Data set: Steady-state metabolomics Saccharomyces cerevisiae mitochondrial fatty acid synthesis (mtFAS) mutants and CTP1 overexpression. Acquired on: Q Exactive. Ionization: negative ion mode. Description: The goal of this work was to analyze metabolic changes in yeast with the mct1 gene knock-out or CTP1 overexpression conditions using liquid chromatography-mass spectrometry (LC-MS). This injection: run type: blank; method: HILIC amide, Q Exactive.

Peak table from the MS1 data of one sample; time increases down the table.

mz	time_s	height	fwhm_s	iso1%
80.002	162	1.0e6	2	-
242.105	163	3.3e6	12	-
279.100	163	1.6e6	9	-
299.126	163	1.3e6	4	-
152.083	163	1.2e6	18	-
107.062	163	1.1e6	17	-
140.026	163	1.3e6	8	-
110.044	164	2.0e6	5	-
122.073	164	2.0e6	8	-
112.052	164	1.5e6	2	-
154.062	164	1.4e6	10	-
111.057	164	1.1e6	15	-
128.013	164	1.0e6	2	-
213.078	165	3.4e6	13	-
215.094	165	3.2e6	13	-
222.079	165	3.1e6	8	-
172.071	165	2.9e6	8	-
226.110	165	2.7e6	9	-
253.121	165	2.7e6	7	-
129.046	165	2.6e6	12	-
249.089	165	2.6e6	9	-
269.116	165	2.6e6	5	-
281.115	165	2.3e6	2	-
235.074	165	2.1e6	20	-
276.100	165	2.1e6	4	-
292.132	165	2.1e6	4	-
263.105	165	2.1e6	4	-
254.105	165	1.9e6	8	-
280.095	165	1.8e6	6	-
246.099	165	1.8e6	3	-
160.088	165	1.8e6	9	-
244.120	165	1.8e6	3	-
227.094	165	1.6e6	4	-
319.142	165	1.5e6	4	-
306.111	165	1.5e6	3	-
321.121	165	1.4e6	2	-
307.142	165	1.4e6	4	-
176.066	165	1.3e6	4	-
283.131	165	1.3e6	4	-
211.099	165	1.2e6	4	-
184.052	165	1.2e6	9	-
200.083	165	1.1e6	11	-
190.099	165	1.1e6	11	-
295.131	165	1.1e6	11	-
310.142	165	1.1e6	11	-
211.082	165	1.1e6	18	-
238.092	165	1.1e6	7	-
151.071	165	1.0e6	19	-
106.049	165	1.0e6	6	-
234.078	165	9.7e5	11	-
307.106	165	9.6e5	4	-
217.092	165	8.8e5	7	-
176.083	165	4.1e6	9	-
241.121	165	2.6e6	5	-
305.127	165	2.0e6	3	-
202.110	165	1.8e6	10	-
308.126	165	1.7e6	4	-
296.126	165	1.7e6	11	-
284.126	165	1.6e6	5	-
103.031	165	1.5e6	32	-
256.120	165	1.3e6	12	-
245.115	165	1.3e6	8	-
270.100	165	1.3e6	13	-
172.088	165	1.3e6	12	-
257.079	165	1.2e6	6	-
232.120	165	1.2e6	8	-
318.122	165	1.0e6	2	-
267.136	165	1.0e6	7	-
333.122	165	1.0e6	3	-
220.063	165	9.7e5	8	-
332.137	165	9.5e5	6	-
298.142	165	9.1e5	8	-
310.106	165	8.9e5	3	-
125.055	165	8.8e5	17	-
174.050	166	9.1e5	14	-
134.040	166	1.7e6	19	-
238.110	166	1.7e6	5	-
133.057	166	1.6e6	8	-
92.014	166	1.5e6	14	-
197.083	167	4.3e6	12	18
204.089	167	4.3e6	27	-
160.063	167	3.8e6	69	-
195.068	167	3.6e6	18	-
201.090	167	3.6e6	6	-
164.083	167	3.5e6	18	-
187.099	167	3.1e6	8	-
253.084	167	3.1e6	5	-
214.110	167	3.0e6	5	-
218.105	167	2.8e6	9	-
176.094	167	2.8e6	5	-
151.063	167	2.6e6	13	-
257.116	167	2.6e6	8	-
175.099	167	2.5e6	8	-
151.099	167	2.4e6	2	-
199.099	167	2.4e6	8	-
110.073	167	2.4e6	5	-
280.131	167	2.3e6	4	-
265.121	167	2.2e6	8	-
236.094	167	2.2e6	9	-
293.127	167	2.1e6	4	-
160.071	167	2.0e6	24	-
271.095	167	1.9e6	3	-
179.094	167	1.8e6	3	-
163.099	167	1.8e6	5	-
92.034	167	1.8e6	12	-
217.109	167	1.7e6	8	-
265.084	167	1.7e6	4	-
197.047	167	1.6e6	20	-
167.036	167	1.6e6	5	-
209.083	167	1.6e6	3	-
298.106	167	1.5e6	4	-
323.137	167	1.4e6	4	-
226.093	167	1.4e6	5	-
168.057	167	1.4e6	11	-
293.116	167	1.3e6	5	-
228.125	167	1.2e6	3	-
261.089	167	1.2e6	5	-
311.137	167	1.2e6	3	-
292.095	167	1.1e6	4	-
242.116	167	1.1e6	6	-
192.089	167	1.1e6	11	-
164.058	167	1.1e6	4	-
141.067	167	1.0e6	6	-
170.060	167	9.5e5	8	-
221.104	167	9.4e5	13	-
148.088	167	9.3e5	13	-
215.105	167	2.3e6	8	-
290.116	167	1.8e6	5	-
271.131	167	1.4e6	8	-
190.110	167	1.1e6	4	-
170.036	167	8.8e5	6	-
212.058	167	3.0e6	24	-
149.083	167	2.4e6	3	-
254.116	167	2.2e6	4	-
137.083	167	1.3e6	6	-
269.079	167	1.1e6	7	-
229.109	167	9.7e5	13	-
139.063	167	9.5e5	5	-
190.082	167	8.9e5	17	-
104.026	167	3.7e6	59	-
165.078	167	3.1e6	19	-
121.056	167	1.2e6	7	-
255.136	167	1.0e6	3	-
119.049	168	2.1e6	10	-
105.034	168	1.2e6	4	-
137.060	168	1.0e6	18	-
107.013	168	9.8e5	3	-
170.055	168	8.7e5	4	-
130.046	169	2.7e6	16	-
92.029	169	1.4e6	9	-
157.016	169	1.0e6	7	-
128.013	169	9.7e5	4	-
131.013	169	9.6e5	6	-
169.016	169	8.7e5	2	-
80.002	170	1.1e6	4	-
93.013	170	1.0e6	4	-
101.000	170	1.6e6	9	-
106.045	171	4.3e6	4	-
124.015	171	2.8e6	2	-
133.016	171	2.0e6	2	-
102.010	171	2.0e6	2	-
77.014	171	1.8e6	16	-
121.056	171	1.6e6	18	-
106.046	171	1.4e6	4	-
128.026	171	1.1e6	57	-
225.053	171	9.8e5	37	-
134.000	171	9.6e5	2	-
143.045	171	9.6e5	8	-
106.005	171	1.3e6	8	-
283.264	171	1.0e6	3	-
255.233	171	8.9e5	4	-
135.040	172	1.5e6	10	-
118.045	172	9.0e5	4	-
344.137	172	1.3e6	5	-
304.131	172	1.2e6	2	-
331.142	172	1.1e6	4	-
275.105	172	9.3e5	2	-
277.120	172	8.8e5	3	-
297.110	172	8.7e5	1	-
231.100	173	1.3e6	5	-
186.086	173	1.3e6	4	-
106.049	173	1.2e6	6	-
134.047	173	8.8e5	6	-
137.084	173	1.4e6	4	-
112.052	173	1.1e6	4	-
281.127	173	8.7e5	4	-
123.068	174	2.1e6	4	-
236.069	174	9.7e5	6	-
238.085	174	3.4e6	18	-
144.021	174	3.1e6	34	-
208.063	174	2.3e6	27	-
171.031	174	2.1e6	17	-
209.058	174	1.8e6	6	-
268.131	174	1.7e6	4	-
303.111	174	1.5e6	2	-
242.116	174	1.5e6	3	-
183.031	174	1.4e6	4	-
134.056	174	1.3e6	12	-
221.058	174	1.2e6	11	-
203.069	174	9.6e5	17	-
224.069	174	9.5e5	7	-
248.069	174	9.3e5	6	-
180.032	174	9.1e5	16	-
148.088	174	8.6e5	4	-
146.056	174	3.3e6	29	-
162.031	174	2.6e6	31	-
186.042	174	2.5e6	23	-
198.042	174	2.0e6	9	-
135.945	174	1.9e6	2	-
174.031	174	1.6e6	74	-
157.016	174	9.8e5	4	-
103.018	175	1.8e6	3	-
137.941	175	8.8e5	2	-
121.028	175	4.0e6	6	-
118.005	175	3.4e6	7	-
124.015	175	3.1e6	2	-
130.029	175	1.9e6	7	-
156.032	175	1.8e6	3	-
90.013	175	1.6e6	6	-
109.005	175	1.6e6	4	-
123.032	175	1.5e6	14	-
144.032	175	9.8e5	13	-
134.000	175	8.8e5	3	-
80.002	175	1.4e6	1	-
145.028	175	9.9e5	25	-
197.058	176	2.9e6	8	-
185.058	176	1.8e6	6	-
266.079	176	1.1e6	21	-
118.045	176	9.6e5	6	-
152.083	176	9.3e5	9	-
146.047	176	3.6e6	24	-
135.020	176	2.7e6	72	-
119.037	176	2.5e6	23	-
119.045	176	2.1e6	18	-
131.041	177	3.5e6	18	-
135.971	177	1.0e6	3	-
117.929	177	2.2e6	9	-
283.264	177	9.0e5	3	-
113.000	177	9.0e5	18	-
122.040	178	1.0e6	5	-
255.233	178	8.7e5	2	-
97.005	179	2.8e6	5	-
114.010	179	1.4e6	7	-
80.002	179	1.3e6	4	-
117.029	179	1.0e6	32	-
239.069	179	1.8e6	23	-
319.142	179	1.7e6	5	-
262.084	179	1.6e6	4	-
229.121	179	1.4e6	7	-
264.100	180	4.3e6	9	-
185.047	180	3.9e6	55	-
305.127	180	3.1e6	7	-
291.111	180	3.1e6	2	-
279.111	180	3.0e6	8	-
240.100	180	2.9e6	23	-
263.105	180	2.5e6	4	-
241.121	180	2.5e6	7	-
176.058	180	2.5e6	28	-
268.095	180	2.3e6	13	-
226.085	180	2.3e6	8	-
280.131	180	2.3e6	8	-
268.131	180	2.1e6	2	-
265.121	180	2.1e6	4	-
173.066	180	2.1e6	20	-
296.126	180	2.1e6	8	-
332.137	180	1.9e6	2	-
187.082	180	1.9e6	9	-
317.127	180	1.7e6	5	-
277.095	180	1.7e6	6	-
258.100	180	1.6e6	2	-
224.058	180	1.6e6	13	-
344.137	180	1.6e6	2	-
228.101	180	1.6e6	7	-
309.122	180	1.6e6	3	-
318.122	180	1.5e6	4	-
245.115	180	1.4e6	2	-
284.126	180	1.4e6	7	-
323.137	180	1.3e6	5	-
267.111	180	1.3e6	8	-
329.127	180	1.3e6	2	-
335.137	180	1.3e6	5	-
281.127	180	1.3e6	4	-
190.110	180	1.2e6	7	-
295.142	180	1.2e6	5	-
331.142	180	1.2e6	4	-
320.137	180	1.1e6	3	-
197.066	180	1.1e6	6	-
192.053	180	1.0e6	6	-
229.109	180	1.0e6	6	-
253.096	180	9.8e5	4	-
348.132	180	9.7e5	5	-
334.153	180	9.6e5	6	-
322.142	180	9.6e5	6	-
319.106	180	9.3e5	4	-
219.052	180	9.2e5	4	-
349.153	180	9.0e5	4	-
304.131	180	8.8e5	7	-
203.105	180	8.8e5	7	-
189.042	180	2.2e6	28	-
307.142	180	1.9e6	5	-
295.106	180	1.2e6	13	-
228.053	180	1.2e6	13	-
346.153	180	1.2e6	3	-
306.122	180	1.1e6	3	-
265.095	180	1.0e6	4	-
294.147	180	1.0e6	4	-
214.085	180	1.0e6	6	-
232.120	180	1.0e6	8	-
298.142	180	9.4e5	6	-
225.078	180	9.1e5	5	-
106.046	181	1.9e6	3	-
106.049	181	1.0e6	3	-
292.132	181	2.2e6	7	-
307.106	181	1.3e6	11	-
310.142	181	1.2e6	5	-
333.122	182	9.1e5	6	-
288.100	182	1.1e6	8	-
114.934	182	1.1e6	11	-
289.095	182	9.2e5	7	-
134.895	182	3.1e6	1	-
94.005	182	2.9e6	2	-
174.042	182	2.4e6	28	-
215.069	182	2.2e6	18	-
110.025	182	1.5e6	5	-
183.042	182	1.4e6	7	-
108.034	182	1.1e6	16	-
93.021	182	1.1e6	4	-
160.015	182	1.1e6	17	-
134.047	182	1.0e6	6	-
254.080	182	1.3e6	12	-
194.047	182	1.2e6	7	-
212.069	182	1.1e6	11	-
184.052	182	1.0e6	8	-
297.110	182	9.2e5	2	-
243.063	182	8.9e5	6	-
172.088	182	8.8e5	2	-
168.032	183	1.8e6	4	-
148.016	183	1.3e6	7	-
131.013	183	1.3e6	6	-
93.013	183	1.2e6	8	-
157.016	183	1.0e6	6	-
106.018	183	9.1e5	4	-
144.032	183	9.0e5	7	-
134.000	183	8.9e5	6	-
120.061	183	2.1e6	2	-
204.053	183	1.4e6	7	-
118.045	183	8.9e5	2	-
178.082	183	8.7e5	7	-
111.057	183	8.7e5	5	-
106.049	183	8.6e5	5	-
92.029	184	1.1e6	10	-
135.971	184	1.2e6	2	-
114.937	184	8.9e5	14	-
106.038	185	2.7e6	2	-
106.037	185	1.1e6	3	-
93.013	185	1.3e6	4	-
142.016	185	1.2e6	11	-
255.233	185	9.4e5	2	-
118.045	185	8.8e5	4	-
134.060	186	4.1e6	22	-
177.042	186	2.0e6	35	-
217.084	186	1.4e6	29	-
214.093	186	1.3e6	18	-
189.090	186	1.3e6	2	-
162.042	186	1.2e6	19	-
151.026	186	1.0e6	13	-
227.069	186	2.4e6	37	-
265.095	186	1.0e6	3	-
99.020	186	3.8e6	13	-
133.016	187	1.7e6	4	-
106.018	187	9.2e5	2	-
145.016	187	2.0e6	2	-
184.027	187	9.2e5	4	-
121.056	188	1.3e6	2	-
106.037	188	1.9e6	2	-
298.106	189	1.0e6	4	-
134.047	189	9.3e5	2	-
331.142	189	8.8e5	2	-
153.031	189	9.9e5	4	-
130.046	190	2.9e6	16	-
121.056	190	1.3e6	3	-
157.060	190	9.0e5	2	-
122.073	190	1.9e6	5	-
320.126	190	1.1e6	5	-
84.029	191	1.8e6	6	-
90.013	191	1.3e6	4	-
97.041	191	3.6e6	22	-
125.036	191	3.2e6	25	-
152.047	191	2.9e6	42	-
123.068	191	2.6e6	1	-
179.058	191	2.2e6	6	-
131.041	191	2.1e6	12	-
106.037	191	2.1e6	1	-
148.071	191	1.6e6	4	-
178.074	191	1.5e6	4	-
190.081	191	1.2e6	5	-
178.082	191	1.1e6	4	-
106.049	191	1.1e6	1	-
203.077	191	1.0e6	5	-
103.018	193	1.5e6	1	-
